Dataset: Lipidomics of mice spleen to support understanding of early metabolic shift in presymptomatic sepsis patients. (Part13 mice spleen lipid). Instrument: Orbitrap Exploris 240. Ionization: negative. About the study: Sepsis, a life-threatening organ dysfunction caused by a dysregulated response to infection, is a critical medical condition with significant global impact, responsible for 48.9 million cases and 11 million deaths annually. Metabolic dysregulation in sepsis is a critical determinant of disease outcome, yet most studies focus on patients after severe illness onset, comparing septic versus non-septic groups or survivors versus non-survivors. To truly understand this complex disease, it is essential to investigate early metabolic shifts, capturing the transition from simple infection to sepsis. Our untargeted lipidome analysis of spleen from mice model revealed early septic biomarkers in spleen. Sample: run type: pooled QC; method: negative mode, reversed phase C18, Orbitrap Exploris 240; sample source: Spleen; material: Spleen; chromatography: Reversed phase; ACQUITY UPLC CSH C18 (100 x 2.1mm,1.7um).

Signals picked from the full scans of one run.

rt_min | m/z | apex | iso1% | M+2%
2.03 | 687.015 | 1.2e5 | - | -
2.03 | 618.056 | 1.1e5 | - | -
2.03 | 809.069 | 1.1e5 | - | -
2.03 | 227.492 | 1.1e5 | - | -
2.03 | 707.013 | 1.0e5 | - | -
2.03 | 743.133 | 1.0e5 | - | -
2.04 | 610.267 | 2.0e5 | - | -
2.04 | 724.007 | 1.7e5 | 52 | -
2.04 | 962.292 | 1.1e5 | - | -
2.04 | 697.047 | 9.9e4 | - | -
2.05 | 889.369 | 2.9e5 | 72 | 60
2.05 | 488.074 | 1.9e5 | - | -
2.05 | 952.263 | 1.5e5 | - | -
2.05 | 954.260 | 1.5e5 | - | -
2.05 | 456.161 | 9.4e4 | - | -
2.06 | 464.163 | 5.0e5 | 20 | 34
2.06 | 445.238 | 3.5e5 | 22 | -
2.06 | 417.244 | 2.0e5 | - | -
2.06 | 477.141 | 1.9e5 | 35 | 33
2.06 | 490.072 | 1.7e5 | - | -
2.06 | 523.062 | 1.6e5 | 38 | 37
2.07 | 474.192 | 2.6e5 | 18 | -
2.07 | 458.128 | 1.6e5 | - | -
2.09 | 229.921 | 1.1e5 | - | -
2.10 | 261.892 | 1.3e5 | - | -
2.11 | 219.845 | 6.2e5 | - | -
2.11 | 221.842 | 3.9e5 | - | -
2.11 | 205.840 | 3.1e5 | - | -
2.11 | 577.084 | 1.7e5 | - | -
2.11 | 257.819 | 1.5e5 | - | -
2.11 | 255.822 | 1.5e5 | - | -
2.11 | 209.834 | 1.2e5 | - | -
2.11 | 596.009 | 1.2e5 | 49 | 64
2.12 | 215.868 | 2.2e5 | - | -
2.12 | 229.874 | 1.2e5 | - | -
2.13 | 494.105 | 5.6e5 | - | -
2.13 | 517.240 | 2.0e5 | - | -
2.13 | 513.117 | 1.9e5 | - | -
2.13 | 515.114 | 1.4e5 | - | -
2.13 | 504.135 | 1.1e5 | - | -
2.13 | 488.116 | 1.0e5 | - | -
2.13 | 512.166 | 9.2e4 | - | -
2.15 | 371.066 | 3.6e5 | 31 | 16
2.15 | 452.139 | 2.2e5 | - | -
2.15 | 477.141 | 1.8e5 | - | -
2.15 | 671.099 | 1.7e5 | - | -
2.15 | 523.061 | 1.3e5 | - | -
2.15 | 672.100 | 1.2e5 | 62 | -
2.16 | 595.101 | 2.4e5 | 48 | 38
2.16 | 203.082 | 9.7e4 | - | -
2.17 | 417.244 | 5.3e5 | 21 | 9
2.17 | 513.226 | 2.1e5 | - | -
2.17 | 248.900 | 2.1e5 | - | -
2.17 | 542.179 | 2.0e5 | 33 | -
2.17 | 309.174 | 1.8e5 | - | -
2.17 | 734.107 | 1.6e5 | 29 | -
2.17 | 353.200 | 1.3e5 | - | -
2.17 | 343.994 | 1.1e5 | - | -
2.17 | 806.396 | 1.1e5 | - | -
2.18 | 339.200 | 6.9e5 | 19 | -
2.18 | 297.153 | 6.5e5 | 15 | 8
2.18 | 474.192 | 6.0e5 | 21 | -
2.18 | 752.510 | 6.0e5 | 39 | 13
2.18 | 265.148 | 4.2e5 | 12 | -
2.18 | 604.150 | 3.9e5 | 28 | -
2.18 | 735.520 | 3.6e5 | 38 | -
2.18 | 277.184 | 3.6e5 | 16 | -
2.18 | 672.137 | 3.4e5 | 30 | -
2.18 | 365.246 | 3.1e5 | 23 | 37
2.18 | 429.195 | 3.0e5 | 31 | -
2.18 | 429.266 | 2.9e5 | 26 | -
2.18 | 291.200 | 2.8e5 | 15 | -
2.18 | 683.504 | 2.6e5 | 39 | -
2.18 | 203.087 | 2.3e5 | - | -
2.18 | 570.846 | 2.1e5 | - | -
2.18 | 305.215 | 2.1e5 | 21 | -
2.18 | 293.179 | 2.0e5 | 28 | -
2.18 | 320.886 | 1.5e5 | - | -
2.18 | 1358.057 | 1.5e5 | - | -
2.18 | 310.870 | 1.5e5 | - | -
2.18 | 997.808 | 1.5e5 | - | -
2.18 | 740.124 | 1.4e5 | 31 | -
2.18 | 575.197 | 1.3e5 | 41 | -
2.18 | 802.094 | 1.3e5 | - | -
2.18 | 643.184 | 1.2e5 | - | -
2.18 | 787.427 | 1.2e5 | - | -
2.18 | 632.816 | 1.1e5 | - | -
2.18 | 751.514 | 1.1e5 | - | -
2.18 | 725.493 | 1.1e5 | - | -
2.18 | 378.858 | 1.1e5 | - | -
2.18 | 734.523 | 1.1e5 | - | -
2.18 | 785.426 | 1.0e5 | - | -
2.18 | 586.820 | 1.0e5 | - | -
2.18 | 943.419 | 1.0e5 | - | -
2.18 | 375.275 | 9.4e4 | - | -
2.18 | 1011.408 | 9.2e4 | 70 | -
2.18 | 418.894 | 9.1e4 | - | -
2.18 | 786.427 | 9.1e4 | - | -
2.19 | 446.845 | 1.0e5 | - | -
2.19 | 226.966 | 9.4e4 | - | -
2.19 | 412.192 | 8.9e4 | - | -
2.19 | 731.507 | 8.9e4 | 60 | -
2.20 | 495.221 | 2.8e5 | 32 | -
2.20 | 803.396 | 2.5e5 | 69 | 83
2.20 | 802.400 | 1.6e5 | - | -
2.21 | 464.163 | 5.9e5 | 27 | 37
2.21 | 807.393 | 9.6e4 | - | -
2.22 | 458.128 | 3.7e5 | 21 | -
2.22 | 465.207 | 2.4e5 | 28 | -
2.22 | 452.139 | 2.1e5 | 25 | -
2.22 | 207.976 | 1.4e5 | - | -
2.22 | 703.473 | 1.0e5 | - | -
2.23 | 507.121 | 3.7e5 | 50 | 34
2.23 | 477.140 | 2.2e5 | 17 | 31
2.24 | 494.105 | 5.7e5 | 27 | 13
2.24 | 557.059 | 5.5e5 | 45 | 75
2.24 | 635.075 | 5.4e5 | 47 | 23
2.24 | 299.026 | 5.1e5 | 23 | 12
2.24 | 464.074 | 2.7e5 | 25 | 110
2.24 | 584.078 | 1.9e5 | 40 | 21
2.24 | 474.103 | 1.8e5 | 32 | 63
2.24 | 666.005 | 1.6e5 | 56 | 37
2.24 | 513.117 | 1.6e5 | 22 | 75
2.24 | 432.161 | 1.5e5 | 35 | -
2.24 | 517.240 | 1.4e5 | 24 | -
2.24 | 515.190 | 1.3e5 | 34 | -
2.24 | 488.116 | 1.2e5 | - | -
2.24 | 489.245 | 1.1e5 | 30 | -
2.24 | 468.068 | 9.7e4 | - | -
2.25 | 655.976 | 2.5e5 | 58 | 65
2.25 | 484.305 | 9.5e4 | - | -
2.25 | 494.245 | 9.0e4 | - | -
2.27 | 637.048 | 2.6e5 | 51 | 45
2.27 | 299.002 | 2.3e5 | - | -
2.27 | 734.095 | 1.2e5 | 57 | 47
2.27 | 707.076 | 1.1e5 | 70 | 72
2.27 | 645.947 | 9.7e4 | 60 | 82
2.27 | 252.996 | 9.6e4 | - | -
2.28 | 447.064 | 3.0e5 | 38 | 27
2.28 | 785.092 | 2.6e5 | 64 | -
2.28 | 816.021 | 1.0e5 | 48 | 44
2.28 | 504.134 | 9.5e4 | - | -
2.29 | 256.955 | 5.7e5 | - | -
2.29 | 787.066 | 1.7e5 | 73 | 56
2.29 | 805.992 | 1.6e5 | 68 | 89
2.29 | 261.892 | 1.2e5 | - | -
2.29 | 682.035 | 1.0e5 | - | -
2.29 | 683.059 | 9.1e4 | 57 | -
2.30 | 210.950 | 6.8e5 | - | -
2.30 | 653.079 | 2.8e5 | 48 | 34
2.30 | 672.005 | 2.2e5 | 54 | 69
2.31 | 341.049 | 2.7e5 | - | -
2.31 | 204.974 | 1.1e5 | - | -
2.34 | 464.314 | 5.9e5 | 29 | -
2.34 | 663.997 | 1.6e5 | - | -
2.34 | 234.761 | 1.3e5 | - | -
2.35 | 594.014 | 5.7e5 | 40 | -
2.35 | 203.087 | 5.3e5 | - | -
2.35 | 608.987 | 5.1e5 | 56 | 76
2.35 | 583.986 | 4.5e5 | 45 | -
2.35 | 627.067 | 3.5e5 | 46 | 28
2.35 | 645.073 | 3.2e5 | 38 | -
2.35 | 623.954 | 2.8e5 | 33 | -
2.35 | 203.074 | 2.2e5 | - | -
2.35 | 1013.127 | 1.9e5 | 71 | -
2.35 | 593.097 | 1.9e5 | 51 | -
2.35 | 1012.126 | 1.7e5 | - | -
2.35 | 201.071 | 1.6e5 | - | -
2.35 | 544.038 | 1.4e5 | - | -
2.35 | 640.017 | 1.4e5 | - | -
2.35 | 611.063 | 1.2e5 | - | -
2.35 | 612.060 | 1.2e5 | - | -
2.35 | 604.043 | 1.2e5 | - | -
2.35 | 620.092 | 1.1e5 | - | -
2.35 | 489.829 | 1.1e5 | - | -
2.35 | 674.026 | 1.1e5 | - | -
2.35 | 257.768 | 1.1e5 | - | -
2.35 | 623.029 | 9.0e4 | - | -
2.37 | 524.111 | 7.0e5 | 42 | 30
2.37 | 645.992 | 4.1e5 | 53 | 68
2.37 | 591.137 | 3.3e5 | 51 | -
2.37 | 619.015 | 3.1e5 | 41 | 56
2.37 | 656.021 | 2.2e5 | - | -
2.37 | 621.957 | 2.2e5 | - | -
2.37 | 621.092 | 2.1e5 | - | -
2.37 | 551.012 | 2.0e5 | 49 | 76
2.37 | 535.116 | 1.3e5 | - | -
2.37 | 613.001 | 1.2e5 | - | -
2.37 | 308.907 | 1.0e5 | - | -
2.37 | 551.147 | 9.7e4 | - | -
2.37 | 629.987 | 9.5e4 | - | -
2.38 | 811.319 | 6.6e5 | 65 | 38
2.38 | 501.087 | 6.0e5 | 32 | -
2.38 | 533.117 | 3.7e5 | - | -
2.38 | 534.119 | 2.1e5 | - | -
2.38 | 417.072 | 1.7e5 | - | -
2.38 | 610.062 | 1.7e5 | - | -
2.38 | 227.494 | 1.2e5 | - | -
2.38 | 365.884 | 1.2e5 | - | -
2.38 | 832.241 | 1.0e5 | - | -
2.39 | 230.766 | 9.9e4 | - | -
2.40 | 389.076 | 4.1e5 | 23 | -
2.40 | 408.160 | 2.4e5 | - | -
2.40 | 444.068 | 2.3e5 | - | -
2.40 | 450.103 | 2.0e5 | - | -
2.40 | 379.157 | 1.8e5 | - | -
2.40 | 219.892 | 1.4e5 | - | -
2.40 | 421.226 | 1.2e5 | - | -
2.40 | 441.207 | 1.2e5 | - | -
2.40 | 398.132 | 1.0e5 | - | -
2.40 | 830.245 | 9.9e4 | - | -
2.41 | 671.099 | 6.5e5 | 63 | 47
2.41 | 225.897 | 2.7e5 | - | -
2.41 | 231.918 | 1.6e5 | - | -
2.41 | 239.949 | 1.5e5 | - | -
2.41 | 491.189 | 1.3e5 | - | -
2.41 | 452.100 | 1.2e5 | - | -
2.42 | 642.015 | 6.3e5 | 50 | 67
2.42 | 717.105 | 3.7e5 | 59 | 54
2.42 | 785.092 | 3.1e5 | 53 | -
2.42 | 787.065 | 2.7e5 | 57 | 44
2.42 | 805.993 | 2.7e5 | 59 | 64
2.42 | 595.096 | 2.7e5 | 51 | 33
2.42 | 652.044 | 2.6e5 | 65 | -
2.42 | 857.325 | 1.3e5 | - | -
2.42 | 221.889 | 1.1e5 | - | -
2.42 | 480.150 | 1.1e5 | - | -
2.42 | 734.095 | 1.1e5 | - | -
2.42 | 656.067 | 9.6e4 | - | -
2.42 | 816.021 | 9.1e4 | - | -
2.43 | 631.986 | 6.1e5 | 47 | 85
2.43 | 651.103 | 5.9e5 | 52 | 38
2.43 | 680.056 | 2.1e5 | 56 | 32
2.43 | 635.981 | 2.0e5 | 27 | -
2.43 | 797.961 | 1.5e5 | 40 | 31
2.43 | 795.964 | 1.2e5 | 49 | -
2.44 | 670.028 | 3.6e5 | 51 | 67
2.44 | 659.999 | 2.1e5 | 46 | 89
2.45 | 229.874 | 1.5e5 | - | -
2.49 | 207.837 | 4.0e5 | - | -
2.51 | 547.092 | 1.8e5 | 37 | -
2.53 | 419.180 | 2.3e5 | 25 | -
2.57 | 303.939 | 1.1e5 | - | -
2.60 | 607.059 | 3.2e5 | 40 | 32
2.60 | 615.955 | 1.3e5 | 49 | 85
2.60 | 228.960 | 1.2e5 | - | -
2.60 | 625.984 | 1.2e5 | 55 | 77
2.61 | 204.974 | 1.5e5 | - | -
2.64 | 468.150 | 2.1e5 | 24 | 53
2.64 | 504.128 | 1.9e5 | 29 | 93
2.64 | 257.819 | 1.9e5 | - | -
2.64 | 547.092 | 9.9e4 | - | -
2.66 | 670.028 | 9.2e4 | - | -
2.68 | 409.311 | 9.5e4 | 35 | -
2.68 | 671.099 | 9.3e4 | 64 | 42
2.74 | 209.834 | 1.4e5 | - | -
2.77 | 205.840 | 3.8e5 | - | -
2.79 | 255.822 | 1.9e5 | - | -
2.80 | 221.842 | 4.8e5 | - | -
2.80 | 419.180 | 2.2e5 | 26 | -
2.80 | 651.103 | 2.1e5 | 56 | 33
2.80 | 670.028 | 1.5e5 | 62 | 63
2.82 | 263.889 | 9.8e4 | - | -
2.83 | 215.868 | 3.3e5 | - | -
2.84 | 261.892 | 1.5e5 | - | -
2.84 | 502.138 | 1.4e5 | - | -
2.85 | 217.866 | 1.9e5 | - | -
2.85 | 229.920 | 1.6e5 | - | -
2.88 | 232.764 | 1.6e5 | - | -
2.88 | 252.997 | 9.4e4 | - | -
2.90 | 632.816 | 1.0e5 | - | -
2.91 | 772.992 | 5.8e5 | - | -
2.91 | 203.074 | 2.8e5 | - | -
2.91 | 701.123 | 1.6e5 | - | -
2.91 | 814.033 | 1.4e5 | - | -
2.92 | 757.024 | 6.4e5 | - | -
2.92 | 770.996 | 5.7e5 | - | -
2.92 | 697.127 | 3.2e5 | 57 | 96
2.92 | 733.023 | 2.3e5 | - | -
2.92 | 294.885 | 2.2e5 | - | -
2.92 | 793.000 | 1.6e5 | - | -
2.92 | 201.071 | 1.5e5 | - | -
2.92 | 752.081 | 1.5e5 | - | -
2.92 | 755.035 | 1.2e5 | - | -
2.92 | 836.076 | 1.1e5 | - | -
2.92 | 779.028 | 9.7e4 | - | -
2.92 | 257.768 | 8.9e4 | - | -
2.93 | 203.087 | 5.9e5 | - | -
2.93 | 681.156 | 5.3e5 | 65 | 55
2.93 | 759.022 | 5.2e5 | 63 | 30
2.93 | 770.129 | 3.0e5 | - | -
2.93 | 240.059 | 2.8e5 | - | -
2.93 | 635.150 | 2.6e5 | - | -
2.93 | 771.129 | 2.5e5 | - | -
2.93 | 241.056 | 2.4e5 | - | -
2.93 | 636.151 | 2.3e5 | - | -
2.93 | 224.028 | 2.3e5 | - | -
2.93 | 1332.206 | 2.0e5 | 65 | -
2.93 | 689.138 | 1.9e5 | 52 | -
2.93 | 709.078 | 1.8e5 | - | -
2.93 | 638.834 | 1.8e5 | - | -
2.93 | 822.064 | 1.6e5 | - | -
2.93 | 1271.230 | 1.6e5 | - | -
2.93 | 227.495 | 1.3e5 | - | -
2.93 | 838.075 | 9.4e4 | - | -
2.93 | 716.156 | 8.9e4 | - | -
2.94 | 776.105 | 3.8e5 | 55 | 36
2.94 | 793.110 | 3.7e5 | 67 | 49
2.94 | 767.053 | 2.4e5 | 63 | 65
2.94 | 780.026 | 1.9e5 | 53 | -
2.94 | 699.049 | 1.8e5 | - | -
2.94 | 745.003 | 1.2e5 | 76 | -
2.94 | 768.129 | 1.1e5 | - | -
2.94 | 789.055 | 1.0e5 | - | -
2.95 | 773.990 | 6.9e5 | 53 | 30
2.95 | 775.104 | 4.7e5 | - | -
2.95 | 742.051 | 4.1e5 | 69 | -
2.95 | 732.022 | 4.1e5 | - | -
2.95 | 769.128 | 3.5e5 | - | -
2.95 | 758.025 | 3.4e5 | - | -
2.95 | 804.058 | 2.8e5 | 72 | 57
2.95 | 741.135 | 2.7e5 | 65 | 51
2.95 | 767.153 | 2.4e5 | 37 | -
2.95 | 812.034 | 1.8e5 | 53 | -
2.95 | 672.149 | 1.6e5 | - | -
2.95 | 680.158 | 1.6e5 | - | -
2.95 | 255.770 | 1.1e5 | - | -
2.95 | 586.820 | 9.6e4 | - | -
2.99 | 991.418 | 1.7e5 | 73 | -
2.99 | 494.103 | 1.6e5 | 34 | 42
2.99 | 492.107 | 1.5e5 | - | -
2.99 | 261.892 | 9.3e4 | - | -
3.00 | 522.136 | 2.4e5 | 21 | -
3.00 | 954.281 | 9.6e4 | 81 | 71
3.02 | 473.270 | 6.9e5 | 27 | -
3.02 | 502.223 | 5.8e5 | 28 | -
3.02 | 445.275 | 3.2e5 | 21 | -
3.02 | 486.159 | 2.8e5 | 24 | -
3.02 | 505.172 | 2.5e5 | 23 | 35
3.02 | 480.170 | 1.7e5 | 29 | -
3.02 | 570.211 | 1.4e5 | 31 | -
3.02 | 457.298 | 1.3e5 | 42 | -
3.02 | 745.115 | 1.3e5 | 72 | 56
3.02 | 523.252 | 9.1e4 | - | -
3.03 | 393.277 | 1.4e5 | 20 | 31
3.03 | 505.051 | 1.1e5 | 37 | 33
3.04 | 421.226 | 3.1e5 | 21 | -
3.04 | 374.132 | 2.7e5 | 29 | 38
3.04 | 594.395 | 1.8e5 | 45 | -
3.04 | 373.045 | 1.0e5 | - | -
3.05 | 355.158 | 3.4e5 | 36 | -
3.05 | 426.103 | 3.1e5 | 27 | 64
3.05 | 467.190 | 2.1e5 | 28 | -
3.05 | 417.207 | 1.5e5 | 22 | -
3.05 | 255.233 | 1.3e5 | - | -
3.05 | 446.160 | 1.0e5 | - | -
3.05 | 440.155 | 1.0e5 | - | -
3.05 | 642.107 | 8.9e4 | - | -
3.06 | 384.161 | 3.4e5 | 26 | -
3.06 | 420.068 | 2.9e5 | 19 | 9
3.06 | 476.086 | 1.9e5 | 27 | 70
3.06 | 219.892 | 1.7e5 | - | -
3.06 | 221.889 | 1.5e5 | - | -
3.06 | 225.897 | 1.1e5 | - | -
3.06 | 231.917 | 9.0e4 | - | -
3.09 | 219.845 | 5.6e5 | - | -
3.09 | 221.842 | 3.6e5 | - | -
3.09 | 744.047 | 3.0e5 | - | -
3.09 | 207.837 | 2.5e5 | - | -
3.09 | 205.840 | 2.3e5 | - | -
3.09 | 734.018 | 2.2e5 | 60 | 110
3.09 | 215.868 | 2.2e5 | - | -
3.09 | 217.865 | 1.6e5 | - | -
3.09 | 255.822 | 1.6e5 | - | -
3.09 | 341.049 | 1.5e5 | - | -
3.09 | 257.819 | 1.3e5 | - | -
3.10 | 493.242 | 3.5e5 | 23 | -
3.10 | 299.002 | 2.3e5 | - | -
3.10 | 502.137 | 1.8e5 | 26 | 56
3.10 | 229.921 | 1.3e5 | - | -
3.10 | 261.892 | 1.2e5 | - | -
3.10 | 229.874 | 1.1e5 | - | -
3.12 | 522.136 | 6.7e5 | - | -
3.12 | 486.159 | 3.2e5 | - | -
3.12 | 541.148 | 2.4e5 | - | -
3.12 | 480.170 | 2.1e5 | - | -
3.12 | 505.172 | 1.8e5 | - | -
3.12 | 516.147 | 1.5e5 | - | -
3.12 | 517.277 | 1.0e5 | - | -
3.12 | 545.272 | 9.6e4 | - | -
3.13 | 595.101 | 5.0e5 | 48 | 40
3.13 | 745.118 | 2.7e5 | 75 | 58
3.13 | 655.068 | 1.9e5 | 60 | 40
3.13 | 491.359 | 1.1e5 | - | -
3.14 | 445.275 | 3.0e5 | 27 | 11
3.14 | 541.257 | 2.5e5 | - | -
3.14 | 343.995 | 1.3e5 | - | -
3.14 | 830.127 | 1.1e5 | - | -
3.14 | 571.214 | 1.0e5 | - | -
3.14 | 858.463 | 1.0e5 | - | -
